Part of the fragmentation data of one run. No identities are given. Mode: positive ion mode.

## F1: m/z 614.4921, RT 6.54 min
M/Z | Relative intensity
332.2124 | 100
611.9161 | 87
240.1542 | 85
312.2996 | 85
133.0867 | 83
311.1646 | 79
232.8878 | 77
435.2289 | 77
557.4056 | 77
156.1710 | 75
604.4554 | 73
594.5629 | 71
147.0265 | 69
177.1129 | 69
243.1180 | 69
352.8378 | 67
527.2579 | 67
165.0564 | 65
430.2770 | 65
437.2450 | 65
220.1875 | 63
293.1725 | 63

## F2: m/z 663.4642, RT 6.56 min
M/Z | Relative intensity
495.2630 | 100
439.2019 | 51
383.1406 | 47
551.3242 | 36
496.2641 | 33
552.3276 | 32
440.2051 | 18
384.1445 | 18
327.0790 | 18
147.1151 | 14
441.1904 | 11
608.3934 | 11
497.2635 | 10
328.0794 | 10
191.1048 | 8
494.9592 | 8
251.0458 | 7
607.3842 | 7
136.9767 | 7
384.1871 | 7
317.2005 | 7
166.9900 | 7

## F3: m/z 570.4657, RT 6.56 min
M/Z | Relative intensity
133.0878 | 100
371.2127 | 91
310.2068 | 85
368.3407 | 63
462.7947 | 63
68.0189 | 60
186.0621 | 56
353.2416 | 49
311.2935 | 48
312.2910 | 48
237.0674 | 47
243.0466 | 47
252.8841 | 47
369.3617 | 47
171.0316 | 46
522.8887 | 46
455.3152 | 45
277.2186 | 43
301.1734 | 43
309.7197 | 41
297.2864 | 40
410.2086 | 39

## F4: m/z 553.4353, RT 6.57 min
M/Z | Relative intensity
426.8942 | 100
221.0300 | 78
241.0216 | 76
194.0407 | 74
116.0756 | 71
472.2666 | 68
161.1294 | 66
216.1337 | 60
234.1438 | 60
262.1556 | 60
443.7572 | 60
521.3152 | 60
244.1370 | 59
146.9710 | 57
395.3461 | 57
284.1911 | 54
294.1923 | 53
102.0386 | 51
347.9127 | 51
551.3463 | 51
268.0828 | 50
426.4913 | 50

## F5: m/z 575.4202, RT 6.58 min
M/Z | Relative intensity
393.2081 | 100
441.1324 | 72
304.9675 | 68
519.2728 | 64
553.8588 | 63
432.8157 | 62
205.0923 | 60
343.0849 | 60
284.8727 | 59
464.2131 | 59
337.0965 | 58
385.7844 | 55
422.4319 | 55
281.9409 | 54
110.0552 | 53
193.0301 | 53
199.9797 | 53
240.9444 | 53
306.2270 | 53
537.9508 | 53
550.2767 | 53
400.3123 | 51

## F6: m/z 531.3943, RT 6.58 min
M/Z | Relative intensity
531.3865 | 100
519.1318 | 3
355.8537 | 3
180.8300 | 3
349.1971 | 3
152.1062 | 3
145.9161 | 3
351.9037 | 2
315.8232 | 2
382.2352 | 2
496.4660 | 2
265.9720 | 2
167.0312 | 2
85.0601 | 2
310.8978 | 2
529.5468 | 2
379.1286 | 2
487.3506 | 2
529.4110 | 2
270.1463 | 2
290.7274 | 2
514.2948 | 2

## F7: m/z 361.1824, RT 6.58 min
M/Z | Relative intensity
133.0643 | 100
255.1872 | 28
189.1261 | 25
305.1030 | 25
359.1390 | 25
333.1454 | 23
326.1639 | 21
214.9853 | 19
225.0965 | 19
206.1997 | 7

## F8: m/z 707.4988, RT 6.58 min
M/Z | Relative intensity
707.4929 | 100
439.2090 | 52
496.2755 | 45
495.2556 | 43
383.1440 | 34
608.3862 | 29
397.9663 | 27
607.3762 | 23
239.0937 | 22
671.2412 | 22
236.1429 | 21
280.9125 | 21
485.8842 | 21
608.4353 | 21
675.0676 | 21
551.3184 | 20
549.0681 | 19
663.4400 | 19
705.9647 | 19
158.9616 | 18
220.1341 | 18
376.3203 | 18

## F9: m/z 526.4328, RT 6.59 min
M/Z | Relative intensity
175.0978 | 100
239.0974 | 93
431.2230 | 85
278.8647 | 82
184.8858 | 76
142.0520 | 66
384.9444 | 64
136.0791 | 63
468.8086 | 63
342.1345 | 61
165.0539 | 58
226.2147 | 55
193.0688 | 54
256.8750 | 54
107.9647 | 51
249.8013 | 49
305.1865 | 49
433.2747 | 48
524.8430 | 48
165.0820 | 46
198.0956 | 46
301.1354 | 46

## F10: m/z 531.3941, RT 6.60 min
M/Z | Relative intensity
349.1790 | 100
505.3486 | 89
101.0600 | 77
209.2376 | 77
217.9695 | 77
220.0637 | 75
259.1611 | 73
493.0179 | 73
314.1562 | 70
489.9469 | 70
167.0288 | 65
177.9857 | 65
369.7053 | 65
131.1036 | 63
162.9741 | 63
529.3856 | 62
219.8069 | 59
235.0525 | 59
247.9522 | 58
321.2227 | 58
453.9917 | 58
198.0874 | 56

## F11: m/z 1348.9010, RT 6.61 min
M/Z | Relative intensity
685.4348 | 100
686.4418 | 32
687.4512 | 26
483.8380 | 9
687.4098 | 8
688.4221 | 7
840.8184 | 6
1032.5851 | 5
685.8620 | 5
191.1105 | 5
1051.6544 | 5
596.6182 | 5
597.5325 | 5
667.0767 | 5
685.0595 | 5
583.8386 | 4
988.5767 | 4
411.1730 | 4
600.2259 | 4
407.8704 | 4
607.3858 | 4
638.1782 | 4

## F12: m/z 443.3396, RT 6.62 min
M/Z | Relative intensity
443.3341 | 100
341.2261 | 11
261.1302 | 11
121.0885 | 10
154.9473 | 9
355.2134 | 9
352.6662 | 9
271.0961 | 9
123.1074 | 9
140.0668 | 9
262.1398 | 8
273.1744 | 8
398.1494 | 8
398.7493 | 8
144.9921 | 8
259.2156 | 8
266.9600 | 8
219.2025 | 8
233.2404 | 8
353.6910 | 8
394.1247 | 8
237.0462 | 7

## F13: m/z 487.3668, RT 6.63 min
M/Z | Relative intensity
305.1598 | 100
161.0612 | 69
363.2126 | 63
485.8315 | 62
270.8238 | 60
444.9403 | 60
196.1256 | 59
228.0744 | 58
326.1674 | 58
149.0983 | 57
135.0478 | 56
119.0037 | 55
481.7689 | 54
155.0562 | 52
306.1457 | 52
367.8397 | 52
86.0874 | 50
124.9158 | 50
213.0490 | 50
213.1536 | 50
241.8411 | 50
252.1819 | 50

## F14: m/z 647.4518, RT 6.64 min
M/Z | Relative intensity
647.4464 | 100
165.9115 | 30
291.1075 | 30
197.9051 | 28
243.0497 | 27
430.7891 | 26
211.0521 | 25
311.1855 | 24
342.0902 | 24
177.1395 | 23
645.5797 | 23
212.0625 | 22
309.1245 | 22
535.3273 | 21
147.0386 | 20
245.1144 | 20
588.6713 | 20
304.1631 | 20
378.2261 | 20
461.3957 | 20
564.8262 | 20
271.1580 | 19

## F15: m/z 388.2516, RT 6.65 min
M/Z | Relative intensity
121.1009 | 100
276.1208 | 92
148.1129 | 90
134.0945 | 72
176.1051 | 64
149.0212 | 46
216.0969 | 45
328.2214 | 41
132.0826 | 37
194.1213 | 37
70.9387 | 32
174.0933 | 29
180.2151 | 29
135.1031 | 28
146.1014 | 28
107.0795 | 27
213.1364 | 27
107.0469 | 27
125.8274 | 26
133.0888 | 26
118.0655 | 26
131.0796 | 26

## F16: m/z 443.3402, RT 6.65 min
M/Z | Relative intensity
352.6811 | 100
390.1991 | 72
269.9830 | 64
353.1859 | 58
325.1482 | 52
353.7060 | 52
391.3794 | 50
105.1339 | 49
306.1785 | 49
369.2883 | 48
215.0293 | 46
362.2464 | 46
424.1029 | 44
216.2569 | 43
342.0280 | 43
353.2271 | 43
193.1216 | 42
288.0394 | 42
74.9844 | 41
387.2952 | 41
142.0759 | 40
214.8776 | 40

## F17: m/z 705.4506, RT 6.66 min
M/Z | Relative intensity
648.3856 | 100
188.1105 | 51
480.1803 | 45
495.2591 | 41
592.3265 | 40
536.2541 | 39
371.1231 | 38
674.4091 | 35
649.3873 | 33
189.1143 | 32
675.3992 | 29
175.0927 | 27
537.2551 | 25
593.3054 | 23
386.1461 | 22
662.3872 | 22
427.1795 | 21
538.2526 | 21
607.3268 | 21
607.3797 | 19
674.3724 | 19
379.9937 | 18

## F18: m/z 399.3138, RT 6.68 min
M/Z | Relative intensity
321.1335 | 100
356.3085 | 100
174.1327 | 98
311.2913 | 98
231.0782 | 94
379.2840 | 92
263.0332 | 89
175.0242 | 87
190.0143 | 87
346.1593 | 85
123.0765 | 81
181.8432 | 81
213.0609 | 81
123.1074 | 79
203.1844 | 79
224.1362 | 77
283.1422 | 75
317.3711 | 75
160.9932 | 72
382.3368 | 64
122.0937 | 62
321.0123 | 60

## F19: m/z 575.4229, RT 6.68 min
M/Z | Relative intensity
302.2057 | 100
366.2006 | 80
457.1991 | 77
51.9184 | 71
173.0733 | 67
247.2100 | 67
372.3467 | 67
378.1066 | 67
135.0804 | 64
151.0968 | 64
459.2526 | 59
219.1936 | 58
371.1609 | 57
426.1712 | 55
573.3541 | 55
189.1291 | 54
229.0948 | 52
336.1276 | 52
423.9021 | 52
184.8833 | 51
308.1389 | 51
360.1358 | 51

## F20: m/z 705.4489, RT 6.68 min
M/Z | Relative intensity
648.3792 | 100
189.1154 | 65
188.1097 | 53
649.3851 | 45
536.2604 | 43
607.3961 | 42
606.3317 | 40
662.3879 | 40
495.2689 | 37
427.1908 | 34
662.3814 | 34
551.3127 | 32
592.3082 | 31
480.1918 | 25
551.3242 | 24
646.3708 | 24
210.1080 | 23
576.2841 | 22
534.2371 | 22
376.8151 | 21
660.3802 | 21
193.1741 | 21

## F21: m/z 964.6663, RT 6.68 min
M/Z | Relative intensity
685.4354 | 100
686.4342 | 50
302.2073 | 32
304.2993 | 12
301.1384 | 10
687.4490 | 8
667.8069 | 8
597.0412 | 8
314.8163 | 8
552.8013 | 8
334.1782 | 7
428.9162 | 7
620.8754 | 7
305.3015 | 6
585.5952 | 6
133.9815 | 6
331.1942 | 6
420.4466 | 6
511.4653 | 6
274.7392 | 6
275.0428 | 6
298.2415 | 6

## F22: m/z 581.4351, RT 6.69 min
M/Z | Relative intensity
302.2076 | 100
301.1431 | 21
557.3451 | 20
303.2101 | 19
249.1980 | 19
215.1169 | 16
377.2363 | 16
250.1729 | 15
304.8218 | 14
305.2529 | 14
197.1306 | 14
578.4313 | 14
579.3699 | 14
295.7240 | 14
329.1472 | 14
383.1584 | 14
307.2347 | 13
376.2937 | 13
413.2541 | 13
233.0703 | 12
134.8861 | 12
221.9218 | 12

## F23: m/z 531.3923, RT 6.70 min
M/Z | Relative intensity
531.3893 | 100
250.1792 | 17
487.4301 | 13
349.0090 | 12
82.8826 | 11
487.1489 | 11
209.1570 | 11
311.2526 | 11
489.3875 | 11
93.8967 | 11
256.0720 | 10
280.8761 | 10
429.3737 | 10
529.7703 | 10
128.9498 | 10
529.4130 | 10
330.2313 | 9
429.2871 | 9
193.1575 | 9
215.0906 | 9
492.3330 | 8
310.1265 | 8

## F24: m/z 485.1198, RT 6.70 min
M/Z | Relative intensity
485.1131 | 100
310.2106 | 58
95.0904 | 55
117.0728 | 54
178.9508 | 54
370.4442 | 49
230.8483 | 47
251.0551 | 47
343.3839 | 47
302.1451 | 45
161.0311 | 40
301.1841 | 40
373.1690 | 40
244.0439 | 35
399.4252 | 35
483.3531 | 35
328.2018 | 34
249.2796 | 33
282.9446 | 32
422.8209 | 31
443.4433 | 31
248.0619 | 30

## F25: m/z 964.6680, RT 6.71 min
M/Z | Relative intensity
685.4378 | 100
299.2081 | 32
686.4454 | 29
304.2991 | 25
687.4329 | 25
267.2006 | 23
305.3050 | 22
135.9840 | 21
158.9667 | 21
385.1595 | 18
915.2403 | 18
301.2145 | 17
454.2249 | 17
575.7441 | 17
299.1358 | 16
302.3077 | 16
625.6254 | 16
686.4993 | 16
305.1798 | 16
447.0929 | 15
496.2491 | 15
894.5731 | 15

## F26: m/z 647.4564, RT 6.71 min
M/Z | Relative intensity
647.4537 | 100
535.3218 | 47
286.1542 | 30
645.8788 | 30
89.0187 | 27
193.0496 | 26
405.1937 | 26
199.0831 | 25
587.4235 | 25
229.0673 | 25
366.8826 | 25
280.1860 | 24
213.0986 | 23
645.4590 | 23
245.1230 | 22
190.1240 | 22
416.2657 | 22
461.0201 | 22
175.0321 | 21
224.0945 | 21
336.9417 | 21
263.1332 | 21

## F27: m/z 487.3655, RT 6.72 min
M/Z | Relative intensity
422.8253 | 100
160.9479 | 91
202.1189 | 91
137.9640 | 84
430.7939 | 84
309.0236 | 82
134.0023 | 77
245.8476 | 77
337.2050 | 70
484.4163 | 70
254.1807 | 68
419.2641 | 68
278.1743 | 66
277.1429 | 64
401.3011 | 64
460.3112 | 64
485.0736 | 64
109.1012 | 63
154.0667 | 63
383.1975 | 59
485.3454 | 59
485.2578 | 57

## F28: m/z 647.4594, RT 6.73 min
M/Z | Relative intensity
535.3183 | 100
377.2365 | 82
304.1554 | 80
626.3976 | 75
221.0659 | 74
277.1826 | 74
575.1907 | 74
423.2034 | 72
103.0102 | 71
288.1443 | 71
205.0840 | 69
225.8589 | 69
310.1862 | 68
527.3500 | 66
190.1214 | 65
266.0926 | 63
537.2917 | 63
462.2690 | 62
515.5969 | 62
587.4271 | 62
211.0612 | 60
544.2759 | 60

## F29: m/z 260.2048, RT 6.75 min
M/Z | Relative intensity
244.1715 | 100
245.1759 | 55
230.1515 | 23
203.1293 | 16
246.1788 | 10
214.1312 | 9
235.1091 | 9
217.1447 | 8
228.1253 | 7
235.1260 | 7
150.0853 | 7
245.1111 | 7
163.1822 | 6
208.8430 | 6
204.9553 | 6
216.1394 | 6
119.0818 | 6
129.0672 | 6
176.0998 | 6
105.0704 | 6
148.1019 | 6
156.1584 | 6

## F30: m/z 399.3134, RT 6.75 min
M/Z | Relative intensity
144.9966 | 100
227.0414 | 90
303.1868 | 88
340.3547 | 80
254.1864 | 76
116.9822 | 73
252.1438 | 73
223.0258 | 71
300.1517 | 71
339.0634 | 71
353.0843 | 69
196.8760 | 67
241.1420 | 67
324.6521 | 67
287.0230 | 65
256.1671 | 63
397.2874 | 63
161.1369 | 61
246.1405 | 61
105.0704 | 55
254.1579 | 55
224.8306 | 53

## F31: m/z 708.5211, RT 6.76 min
M/Z | Relative intensity
439.2029 | 100
495.2701 | 69
608.4000 | 54
551.3218 | 51
383.1423 | 41
552.3293 | 35
496.1862 | 32
189.1206 | 32
664.4546 | 32
273.1903 | 31
401.7349 | 31
380.9791 | 29
440.3757 | 28
688.1091 | 27
297.0893 | 25
607.3760 | 25
403.0404 | 24
439.8204 | 24
279.0839 | 23
233.0729 | 23
244.1399 | 23
440.2028 | 23

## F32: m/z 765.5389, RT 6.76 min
M/Z | Relative intensity
765.5338 | 100
686.4308 | 21
686.4611 | 17
663.6564 | 16
685.4498 | 16
374.2996 | 14
387.3846 | 14
273.1837 | 13
380.2219 | 13
552.3511 | 13
687.4218 | 13
299.9103 | 13
438.2690 | 12
389.1572 | 11
436.0760 | 11
365.1761 | 11
90.0638 | 10
678.8836 | 10
703.7659 | 10
538.4120 | 10
685.7148 | 10
737.5037 | 10

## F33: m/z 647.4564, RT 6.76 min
M/Z | Relative intensity
647.4474 | 100
535.3333 | 44
536.3220 | 40
193.0493 | 35
304.1293 | 32
320.1208 | 31
304.1481 | 29
269.0840 | 28
378.2181 | 28
608.4103 | 28
460.2589 | 28
533.2475 | 28
242.1444 | 27
298.1172 | 25
565.3875 | 25
191.1817 | 25
211.0578 | 25
279.0773 | 25
582.3812 | 25
304.1401 | 24
587.3456 | 24
397.2437 | 23

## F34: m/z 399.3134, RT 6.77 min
M/Z | Relative intensity
399.3099 | 100
161.1319 | 14
289.1682 | 14
139.8803 | 13
293.8099 | 12
362.8029 | 12
281.1559 | 11
345.1633 | 11
230.0926 | 10
350.1658 | 10
191.1294 | 9
202.1555 | 8
359.2368 | 8
262.0523 | 8
352.6768 | 7
225.0963 | 7
389.2593 | 6
381.2044 | 6
267.0831 | 5
147.1085 | 4

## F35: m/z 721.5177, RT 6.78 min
M/Z | Relative intensity
685.4340 | 100
495.2778 | 14
372.8839 | 12
551.3113 | 12
369.2608 | 11
356.2929 | 10
567.0654 | 10
719.5134 | 10
605.4047 | 9
382.8266 | 9
442.2698 | 9
243.8446 | 8
383.1499 | 8
673.0054 | 8
685.6627 | 8
320.8584 | 8
663.4667 | 8
718.9156 | 8
496.2551 | 8
496.2793 | 8
685.2719 | 8
429.0597 | 7

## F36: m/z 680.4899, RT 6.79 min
M/Z | Relative intensity
495.2642 | 100
677.4795 | 92
439.2023 | 65
551.3259 | 51
678.4841 | 51
383.1420 | 49
496.2657 | 38
552.3308 | 35
608.3939 | 33
663.4502 | 23
496.2979 | 18
251.0452 | 15
666.9213 | 15
386.4529 | 14
648.5511 | 14
242.0825 | 14
553.7741 | 14
665.4624 | 14
371.1833 | 14
581.7138 | 14
441.2157 | 13
262.9101 | 13

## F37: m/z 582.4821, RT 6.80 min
M/Z | Relative intensity
311.2949 | 100
368.3506 | 81
369.3497 | 34
102.0928 | 24
312.3020 | 18
123.1151 | 17
312.2948 | 17
582.4874 | 13
234.2351 | 13
139.0483 | 11
394.3773 | 11
103.0948 | 11
505.3300 | 10
580.5817 | 10
313.3072 | 10
262.7327 | 10
270.1495 | 9
128.1058 | 9
257.0695 | 9
416.2165 | 9
482.3107 | 9
526.3897 | 9

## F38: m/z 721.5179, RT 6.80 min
M/Z | Relative intensity
721.5077 | 100
685.4314 | 80
495.2576 | 10
525.3006 | 10
439.2104 | 9
383.1461 | 9
607.4059 | 8
607.3907 | 7
588.7582 | 7
699.0065 | 6
461.2930 | 5
496.2973 | 5
525.4723 | 5
599.4305 | 5
215.9259 | 5
605.6938 | 5
607.3759 | 5
222.9605 | 5
496.2574 | 5
690.2569 | 5
358.1476 | 5
384.1519 | 5

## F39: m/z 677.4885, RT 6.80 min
M/Z | Relative intensity
677.4805 | 100
439.2012 | 25
495.2579 | 23
551.3206 | 20
607.3853 | 17
383.1381 | 13
608.3933 | 9
663.4589 | 8
496.2705 | 8
327.0812 | 7
481.2590 | 7
552.3287 | 7
189.0167 | 6
348.2245 | 6
419.1940 | 5
607.2035 | 5
374.8352 | 5
599.4793 | 5
647.3457 | 5
607.4683 | 5
640.3159 | 5
291.2332 | 4

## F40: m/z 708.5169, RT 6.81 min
M/Z | Relative intensity
495.2660 | 100
607.3967 | 85
439.2060 | 64
551.3345 | 61
496.2649 | 59
608.3868 | 55
552.3386 | 47
298.7707 | 41
665.5192 | 38
327.0771 | 33
177.0838 | 32
371.9200 | 31
383.1320 | 31
440.1974 | 30
619.4124 | 30
295.8605 | 29
136.0488 | 29
494.7466 | 28
495.3106 | 28
632.4183 | 27
354.1174 | 26
355.2494 | 26

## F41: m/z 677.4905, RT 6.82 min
M/Z | Relative intensity
677.4810 | 100
495.2580 | 19
439.2022 | 16
551.3219 | 15
607.3897 | 14
552.3199 | 11
481.2621 | 10
383.1483 | 9
663.4374 | 8
496.2739 | 7
644.5937 | 6
293.1280 | 6
606.0709 | 6
608.3898 | 6
674.8397 | 5
440.2101 | 5
327.0797 | 5
401.2445 | 5
383.8203 | 5
634.5371 | 5
662.0373 | 5
615.3506 | 5

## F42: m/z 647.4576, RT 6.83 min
M/Z | Relative intensity
535.3275 | 100
147.0385 | 47
286.1518 | 41
211.0575 | 39
645.4277 | 37
350.1733 | 35
226.1307 | 34
378.2414 | 34
417.8706 | 34
538.3568 | 34
101.0938 | 33
495.4507 | 33
404.2561 | 32
639.6360 | 32
444.3274 | 31
217.0211 | 30
231.1051 | 30
479.2557 | 30
459.2903 | 30
470.7106 | 30
248.0991 | 29
188.1092 | 28

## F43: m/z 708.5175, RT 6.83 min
M/Z | Relative intensity
495.2639 | 100
551.3258 | 67
439.1983 | 61
607.3907 | 46
552.3274 | 44
496.2613 | 38
663.4673 | 35
664.4666 | 34
327.0802 | 33
429.2577 | 26
205.0950 | 26
384.1434 | 25
525.3262 | 25
307.1400 | 24
334.7746 | 24
488.9025 | 23
255.1616 | 23
307.1121 | 23
189.0905 | 22
664.4275 | 22
183.9721 | 21
440.1945 | 21

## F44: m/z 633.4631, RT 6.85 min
M/Z | Relative intensity
120.0829 | 100
319.3130 | 100
109.0781 | 85
357.1387 | 80
184.8938 | 75
493.6934 | 75
481.0874 | 74
607.3994 | 74
128.9541 | 72
202.1187 | 71
306.8435 | 71
206.9690 | 67
599.6984 | 67
185.0779 | 66
226.9605 | 66
466.4582 | 66
169.0435 | 64
542.2659 | 64
258.9172 | 62
347.1741 | 62
401.0929 | 62
540.4738 | 62

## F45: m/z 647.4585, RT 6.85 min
M/Z | Relative intensity
535.3129 | 100
423.1983 | 76
213.0663 | 71
536.3213 | 53
447.2437 | 48
462.2750 | 48
123.0851 | 46
385.2487 | 46
226.1636 | 46
289.0532 | 46
490.3470 | 46
217.1237 | 45
211.0562 | 44
350.1695 | 44
488.3393 | 44
363.1707 | 41
89.0580 | 39
605.4781 | 39
175.1266 | 38
461.2373 | 37
244.8900 | 37
242.1475 | 36

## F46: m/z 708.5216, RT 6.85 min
M/Z | Relative intensity
495.2601 | 100
551.3223 | 64
439.2048 | 34
496.2840 | 27
607.3847 | 27
608.3995 | 23
537.8581 | 20
497.3009 | 19
663.4623 | 19
246.1593 | 19
487.8249 | 18
665.9400 | 17
706.9586 | 17
496.3326 | 17
271.1349 | 17
607.4460 | 16
625.4053 | 16
573.2578 | 15
159.0819 | 15
224.1448 | 15
190.1703 | 15
266.1829 | 15

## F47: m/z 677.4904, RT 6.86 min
M/Z | Relative intensity
495.2611 | 100
551.3238 | 84
439.2037 | 53
383.1427 | 49
552.3282 | 35
607.3914 | 32
608.3990 | 32
496.2660 | 31
665.4625 | 21
541.2838 | 18
440.1985 | 18
135.8399 | 17
368.0800 | 16
386.1086 | 16
253.7329 | 15
237.1071 | 15
250.1788 | 15
379.3066 | 15
427.8361 | 14
266.1699 | 14
284.2178 | 14
284.1541 | 13

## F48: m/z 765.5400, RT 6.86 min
M/Z | Relative intensity
765.5324 | 100
685.4352 | 21
374.3112 | 19
656.4058 | 17
383.1421 | 17
106.0971 | 16
102.1271 | 15
685.4449 | 15
66.0326 | 15
426.8692 | 15
592.2159 | 15
686.4333 | 15
689.1119 | 15
309.8281 | 14
665.3198 | 14
683.7046 | 13
256.2118 | 13
301.1559 | 13
509.1848 | 13
656.9056 | 13
667.1835 | 12
733.5903 | 12

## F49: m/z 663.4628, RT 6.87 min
M/Z | Relative intensity
439.2029 | 100
383.1407 | 95
495.2655 | 87
327.0765 | 42
551.3256 | 38
440.2047 | 33
496.2677 | 29
384.1448 | 23
552.3312 | 18
251.0464 | 12
608.3969 | 10
607.3851 | 10
328.0856 | 8
307.1053 | 8
497.2703 | 6
363.1738 | 5
329.0888 | 5
147.1189 | 4
385.1540 | 4
553.3259 | 4
498.2782 | 3
252.0514 | 3

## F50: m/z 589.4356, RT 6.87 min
M/Z | Relative intensity
439.1867 | 100
122.9749 | 90
202.8921 | 79
407.2353 | 76
586.4669 | 74
285.1517 | 73
339.1885 | 71
360.3320 | 64
489.2464 | 64
431.4133 | 63
528.3098 | 63
187.0817 | 61
405.8788 | 61
409.1171 | 61
532.2192 | 61
263.1266 | 60
494.4372 | 60
414.7482 | 58
422.8739 | 56
487.9354 | 56
518.1937 | 56
475.2647 | 53

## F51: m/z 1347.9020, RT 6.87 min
M/Z | Relative intensity
685.4342 | 100
686.4356 | 46
687.4429 | 14
689.4517 | 3
685.5667 | 3
703.4546 | 2

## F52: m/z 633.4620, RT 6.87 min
M/Z | Relative intensity
633.4575 | 100
416.7245 | 32
301.0838 | 27
516.5865 | 26
221.1485 | 24
238.9283 | 24
206.0340 | 23
631.4182 | 23
623.3124 | 22
227.1977 | 22
318.9009 | 22
412.7887 | 21
409.2943 | 20
471.3029 | 20
449.1403 | 19
486.0511 | 19
493.2695 | 19
549.1757 | 19
590.3824 | 19
91.0773 | 17
581.3881 | 17
386.1834 | 16

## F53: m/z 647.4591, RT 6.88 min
M/Z | Relative intensity
406.2238 | 100
535.3182 | 99
190.1260 | 58
317.8320 | 55
536.3381 | 55
363.1825 | 52
419.1251 | 52
244.1495 | 50
467.8138 | 50
479.3608 | 50
245.1134 | 49
246.1158 | 47
643.8967 | 46
276.1660 | 45
395.2197 | 44
537.3464 | 44
250.1602 | 43
364.1807 | 43
239.1375 | 42
541.9236 | 41
198.0985 | 40
339.0932 | 40

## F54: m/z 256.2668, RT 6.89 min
M/Z | Relative intensity
256.2637 | 100
156.0830 | 23
171.1016 | 21
65.0130 | 18
116.1101 | 17
97.0686 | 14
198.0903 | 13
144.1391 | 13
251.0143 | 13
130.1051 | 13
196.1231 | 13
47.0477 | 12
116.9736 | 12
130.1210 | 12
247.0693 | 11
203.1164 | 11
172.1686 | 11
184.1089 | 11
92.0582 | 11
186.1846 | 11
120.0788 | 10
170.1039 | 10

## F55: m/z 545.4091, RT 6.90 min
M/Z | Relative intensity
545.4015 | 100
543.5192 | 5
155.0812 | 5
343.1960 | 4
543.6306 | 4
69.9731 | 4
533.9337 | 4
349.1866 | 4
438.2825 | 4
404.3170 | 4
332.8553 | 4
416.3025 | 4
321.7617 | 4
461.8626 | 4
173.1991 | 3
259.0894 | 3
249.8394 | 3
325.9559 | 3
307.0360 | 3
543.3587 | 3
452.0009 | 3
433.8521 | 3

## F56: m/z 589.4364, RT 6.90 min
M/Z | Relative intensity
587.8420 | 100
393.2075 | 94
240.1792 | 87
587.5548 | 85
121.0645 | 83
586.3036 | 81
136.0885 | 80
256.2569 | 78
489.2909 | 78
257.2647 | 72
383.0884 | 72
336.8871 | 70
134.0968 | 67
501.2365 | 67
396.2337 | 65
224.9356 | 63
372.8156 | 63
281.2900 | 61
385.2222 | 61
275.2574 | 59
453.3687 | 56
282.2823 | 54

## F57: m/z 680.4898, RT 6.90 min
M/Z | Relative intensity
495.2635 | 100
551.3273 | 72
677.4757 | 62
439.1978 | 61
607.3876 | 45
678.4847 | 42
327.0761 | 33
383.1431 | 31
496.2658 | 31
384.1386 | 22
608.3953 | 20
497.2673 | 18
663.4469 | 18
552.3242 | 17
677.8743 | 16
452.2210 | 14
332.2455 | 14
363.0084 | 13
465.0633 | 13
318.6738 | 13
495.0309 | 12
440.2052 | 12

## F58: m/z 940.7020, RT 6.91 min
M/Z | Relative intensity
685.4325 | 100
686.4375 | 50
215.0761 | 11
318.1660 | 10
280.1762 | 9
547.1957 | 9
725.3192 | 8
685.2995 | 8
692.7808 | 8
533.6946 | 8
278.1477 | 8
261.1323 | 8
276.2655 | 8
421.3491 | 8
511.2810 | 8
687.4414 | 8
688.4634 | 8
370.8736 | 7
384.1955 | 7
550.6884 | 7
606.4544 | 7
612.4144 | 7

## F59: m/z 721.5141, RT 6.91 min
M/Z | Relative intensity
685.4347 | 100
495.2680 | 18
551.3267 | 18
439.2043 | 17
440.1925 | 13
608.3901 | 13
686.4421 | 13
396.8282 | 11
493.4336 | 10
363.1696 | 10
383.1339 | 9
221.2287 | 9
253.8543 | 9
281.1732 | 8
356.1208 | 8
392.8891 | 8
328.0758 | 8
394.2276 | 8
607.6755 | 8
708.5911 | 8
589.5515 | 8
607.4036 | 8

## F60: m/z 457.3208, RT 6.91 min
M/Z | Relative intensity
426.2618 | 100
125.0651 | 89
154.9969 | 87
219.0670 | 86
229.1641 | 84
216.1428 | 82
406.3846 | 79
227.0749 | 75
109.1032 | 71
347.1378 | 70
406.7177 | 70
98.9741 | 68
173.0995 | 66
212.1382 | 66
197.1223 | 59
353.2609 | 59
249.0976 | 55
286.7843 | 39
299.1601 | 39
224.0678 | 32
243.2053 | 32

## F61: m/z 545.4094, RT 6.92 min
M/Z | Relative intensity
513.9299 | 100
109.1010 | 75
543.6995 | 70
349.1835 | 68
173.0548 | 64
366.2040 | 59
143.0025 | 58
406.1675 | 57
293.1828 | 54
421.9780 | 54
429.2456 | 54
464.6893 | 54
525.3721 | 54
507.3381 | 53
292.2361 | 51
460.2679 | 47
425.3290 | 46
488.3222 | 45
534.2044 | 45
541.7891 | 45
426.2654 | 42
191.1846 | 41

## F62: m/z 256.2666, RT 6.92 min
M/Z | Relative intensity
171.1071 | 100
102.1010 | 82
131.0761 | 56
148.9538 | 53
228.8897 | 53
115.0529 | 52
170.0881 | 52
184.1122 | 50
105.1093 | 47
148.9708 | 47
186.1790 | 46
50.9122 | 43
203.9367 | 41
183.1094 | 40
185.1145 | 40
172.1109 | 39
192.8836 | 37
111.1038 | 35
157.9644 | 35
170.1893 | 35
186.0866 | 35
112.9618 | 34

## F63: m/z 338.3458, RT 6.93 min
M/Z | Relative intensity
224.1287 | 100
225.1315 | 31
336.2529 | 27
195.0914 | 15
194.0775 | 15
152.1093 | 11
310.1297 | 10
141.1261 | 9
91.0545 | 9
113.8520 | 8
140.9559 | 8
78.9300 | 8
124.9003 | 8
155.0934 | 8
153.1119 | 8
115.0060 | 8
134.0966 | 7
172.1161 | 7
180.8139 | 7
194.9067 | 7
196.0942 | 7
136.1139 | 7

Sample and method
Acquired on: maXis
Sample: extract: methanol; run type: standard; dose: 10 µM
Study: NIH Pharmacologically Active Library
